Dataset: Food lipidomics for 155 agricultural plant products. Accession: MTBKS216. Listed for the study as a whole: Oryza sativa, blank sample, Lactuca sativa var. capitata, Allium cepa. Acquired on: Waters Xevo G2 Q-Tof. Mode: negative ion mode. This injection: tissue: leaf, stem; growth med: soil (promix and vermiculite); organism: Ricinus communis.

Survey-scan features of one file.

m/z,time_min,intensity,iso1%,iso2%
199.8034,2.11,4.3e2,-,-
769.4408,2.11,3.0e2,-,-
223.8363,2.11,2.5e2,-,-
107.0288,2.11,2.0e2,-,-
320.7143,2.12,5.8e2,-,-
324.7191,2.12,3.3e2,-,-
136.0507,2.12,2.1e2,-,-
633.0814,2.12,2.0e2,-,-
255.8220,2.13,4.9e2,-,-
655.1965,2.13,2.7e2,-,-
191.0210,2.14,2.8e2,-,-
162.8393,2.14,3.6e2,-,-
663.3304,2.14,2.8e2,-,-
803.4296,2.14,2.5e2,-,-
837.5084,2.14,3.4e2,-,-
299.2012,2.16,2.9e2,-,-
134.0354,2.16,2.9e2,-,-
884.5174,2.16,2.0e2,-,-
830.4391,2.17,5.2e2,-,-
142.8817,2.17,2.5e2,-,-
838.4955,2.17,2.4e2,-,-
767.4384,2.18,6.6e2,-,-
144.8786,2.18,6.4e2,-,-
662.3457,2.18,5.5e2,-,-
769.4394,2.18,2.7e2,-,-
600.3421,2.19,6.8e2,33,-
551.3586,2.19,4.1e2,-,-
141.8642,2.19,3.9e2,-,-
144.9189,2.19,3.1e2,-,-
724.3461,2.19,2.8e2,-,-
101.9345,2.19,2.5e2,-,-
628.3636,2.20,3.6e2,-,-
158.9747,2.22,6.2e2,-,-
821.3988,2.22,2.9e2,-,-
813.3276,2.23,2.0e2,-,-
160.8458,2.24,4.1e2,-,-
189.8619,2.24,2.3e2,-,-
148.0506,2.24,2.0e2,-,-
162.8360,2.25,4.3e2,-,-
195.8118,2.26,8.6e2,-,-
